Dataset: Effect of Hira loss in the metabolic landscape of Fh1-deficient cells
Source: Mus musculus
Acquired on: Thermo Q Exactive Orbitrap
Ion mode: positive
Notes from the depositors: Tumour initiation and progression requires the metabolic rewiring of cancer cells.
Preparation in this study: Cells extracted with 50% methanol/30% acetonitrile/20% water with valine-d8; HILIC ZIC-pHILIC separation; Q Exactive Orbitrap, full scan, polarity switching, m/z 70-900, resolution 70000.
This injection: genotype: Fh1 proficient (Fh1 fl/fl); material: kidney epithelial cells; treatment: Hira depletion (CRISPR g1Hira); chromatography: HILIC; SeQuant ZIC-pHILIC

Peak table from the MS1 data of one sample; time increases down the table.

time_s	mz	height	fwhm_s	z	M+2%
882	84.081	1.4e6	6	-	-
882	395.160	5.8e5	33	-	-
882	406.189	2.9e5	21	-	-
882	394.188	2.6e5	14	-	-
883	212.061	3.1e5	8	-	-
884	315.158	2.1e6	112	-	-
884	425.177	6.9e5	13	-	-
884	212.112	5.2e5	30	-	-
884	830.862	4.8e5	17	-	-
884	714.556	3.6e5	3	-	-
884	706.653	2.8e5	16	-	-
885	779.516	5.1e5	7	-	-
885	823.592	2.7e5	36	-	-
886	157.170	8.8e5	233	-	-
886	779.699	3.4e5	10	-	-
886	360.914	2.4e5	12	-	-
886	112.076	2.4e5	21	-	-
887	144.085	2.5e5	5	-	-
889	88.076	2.2e6	6	-	-
889	126.055	6.7e5	185	-	-
889	706.510	6.7e5	13	-	-
889	212.077	5.6e5	42	-	-
889	377.941	4.4e5	13	-	-
889	164.067	2.8e5	55	-	-
889	212.128	2.6e5	8	-	-
890	221.138	2.7e5	104	-	-
891	831.362	4.2e5	12	-	-
891	823.930	3.1e5	9	-	-
891	559.157	2.4e5	20	-	-
893	275.258	2.5e5	9	-	-
894	831.194	6.0e5	17	-	-
894	831.111	4.7e5	6	-	-
896	193.143	7.9e5	333	-	-
896	710.076	4.6e5	17	-	-
896	709.789	3.6e5	14	-	-
896	779.608	2.5e5	6	-	-
897	175.125	1.0e6	14	-	-
897	96.064	2.8e5	50	-	-
898	175.111	1.4e6	9	-	-
898	175.108	6.9e5	19	-	-
898	828.255	3.3e5	8	-	-
898	830.775	3.3e5	9	-	-
898	767.103	2.5e5	7	-	-
899	88.076	2.3e6	13	-	-
899	197.101	5.1e5	15	-	-
899	368.196	4.3e5	10	-	-
899	70.065	4.1e5	12	-	-
899	714.640	4.1e5	9	-	-
899	831.443	3.2e5	9	-	-
899	332.185	3.2e5	7	-	-
899	432.279	3.0e5	19	-	-
899	215.023	2.7e5	17	-	-
899	291.640	2.4e5	22	-	-
900	158.092	1.2e6	15	-	-
900	130.097	1.2e6	17	-	-
900	128.071	7.3e5	93	-	-
900	597.294	5.0e5	12	1	-
900	98.983	4.2e5	12	-	-
900	127.086	2.8e5	111	-	-
900	710.506	2.4e5	7	-	-
901	714.892	3.6e5	7	-	-
903	710.218	3.2e5	10	-	-
903	223.096	2.8e5	15	-	-
904	141.113	2.4e5	40	-	-
906	831.360	4.6e5	7	-	-
906	714.976	3.3e5	9	-	-
906	710.363	2.9e5	13	-	-
907	252.163	9.5e5	12	2	-
907	127.098	5.6e5	30	-	-
907	212.072	2.7e5	16	-	-
908	79.021	2.8e6	15	-	-
908	189.134	2.8e6	13	1	-
908	831.278	3.0e5	35	-	-
908	400.223	2.8e5	13	-	-
912	124.087	2.5e6	9	-	-
912	831.195	4.2e5	8	-	-
912	231.124	3.0e5	23	-	-
912	297.159	2.8e5	81	-	-
913	831.110	5.9e5	12	-	-
913	705.796	3.5e5	6	-	-
915	621.192	2.5e5	16	-	-
918	309.094	3.6e5	50	-	-
919	212.118	3.5e5	27	-	-
920	180.086	2.4e5	34	-	-
921	830.859	3.5e5	14	-	-
922	241.154	1.1e6	282	-	-
922	709.933	4.3e5	14	-	-
922	202.180	2.5e5	43	-	-
924	212.084	2.3e6	106	-	-
924	125.071	1.8e6	52	1	-
924	251.000	1.6e6	323	-	-
924	88.112	8.6e5	57	-	-
924	126.055	8.3e5	91	-	-
924	174.992	3.9e5	179	-	-
924	99.055	3.0e5	21	-	-
924	149.117	3.0e5	25	-	-
924	714.807	2.8e5	11	-	-
924	97.040	2.5e5	26	-	-
924	114.055	2.4e5	13	-	-
925	136.112	2.5e6	317	-	-
925	143.081	2.4e6	89	-	-
925	102.128	2.0e6	86	-	-
925	74.097	2.0e6	93	-	-
925	146.980	1.6e6	183	-	-
925	118.086	1.5e6	238	-	-
925	74.060	1.3e6	68	-	-
925	113.071	1.1e6	92	-	-
925	86.060	9.9e5	42	-	-
925	92.071	7.7e5	11	-	-
925	111.055	5.9e5	152	-	-
925	135.101	5.5e5	34	-	-
925	102.091	5.3e5	6	-	-
925	89.071	4.9e5	86	-	-
925	151.096	4.5e5	58	-	-
925	100.076	4.3e5	35	-	-
925	126.103	4.2e5	12	-	-
925	148.060	4.2e5	47	-	-
925	243.137	3.6e5	76	-	-
925	109.076	3.6e5	175	-	-
925	102.055	3.4e5	26	-	-
925	117.066	3.3e5	25	-	-
925	149.071	3.2e5	91	-	-
925	244.118	3.1e5	32	-	-
925	100.039	2.8e5	11	-	-
925	180.159	2.7e5	90	-	-
926	91.054	2.7e5	27	-	-
928	828.086	2.7e5	30	-	-
928	142.050	2.4e5	16	-	-
929	213.094	1.3e6	11	-	-
931	84.044	2.5e5	47	-	-
932	710.218	4.0e5	12	-	-
932	830.943	3.3e5	13	-	-
933	830.860	2.8e5	7	-	-
934	88.076	2.0e6	19	-	-
934	125.071	1.6e6	70	-	-
934	714.724	3.1e5	7	-	-
935	414.259	3.7e5	78	-	-
935	823.593	3.2e5	9	-	-
936	124.087	2.4e6	11	-	-
936	239.139	1.3e6	317	-	-
936	705.938	3.8e5	20	-	-
938	276.195	1.1e6	299	-	-
938	706.081	5.7e5	12	-	-
939	79.021	2.9e6	4	-	-
939	618.322	6.7e5	9	-	-
940	279.159	8.2e5	279	-	-
940	428.275	3.2e5	83	-	-
941	212.112	4.9e5	87	-	-
941	831.028	3.0e5	5	-	-
941	232.117	2.9e5	43	-	-
942	246.133	2.6e5	71	-	-
943	300.645	3.1e5	21	-	-
943	122.081	2.8e5	54	-	-
943	291.640	2.6e5	49	-	-
946	831.110	5.1e5	6	-	-
946	709.790	5.0e5	9	-	-
948	195.122	3.5e5	215	-	-
948	828.253	2.4e5	11	-	-
949	374.062	4.5e5	116	-	-
950	83.060	2.8e6	7	-	-
950	830.860	3.5e5	22	-	-
953	79.021	2.7e6	8	-	-
954	828.086	2.6e5	6	-	-
955	102.128	1.4e6	23	-	-
955	360.047	3.1e5	83	-	-
956	705.936	4.5e5	13	-	-
956	831.028	3.6e5	7	-	-
956	344.227	2.9e5	68	-	-
959	124.087	2.4e6	11	-	-
959	213.094	1.3e6	45	-	-
959	252.997	1.1e6	317	-	-
959	332.999	6.6e5	279	-	-
959	710.075	4.3e5	16	-	-
960	83.060	2.9e6	11	-	-
960	144.982	2.6e6	49	1	-
960	88.076	2.0e6	12	-	-
960	288.225	3.7e5	70	-	-
961	830.944	2.4e5	8	-	-
962	618.072	5.2e5	8	-	-
962	200.173	4.9e5	118	-	-
962	212.115	3.0e5	37	-	-
963	257.933	9.8e5	13	-	-
963	831.361	2.5e5	8	-	-
967	714.555	2.7e5	15	-	-
971	337.898	1.3e6	12	-	-
971	831.110	4.5e5	5	-	-
971	710.219	4.1e5	13	-	-
971	169.097	2.5e5	82	-	-
973	354.925	4.8e5	12	-	-
973	714.641	3.7e5	9	-	-
974	332.005	5.9e5	276	-	-
976	358.049	3.0e5	84	-	-
977	618.322	3.2e5	11	-	-
979	88.076	2.6e6	32	-	-
979	124.087	2.5e6	26	-	-
979	102.128	1.9e6	29	-	-
979	330.008	1.8e6	320	-	-
979	114.091	1.3e6	47	-	-
979	111.117	1.0e6	229	1	-
979	98.983	7.0e5	112	-	-
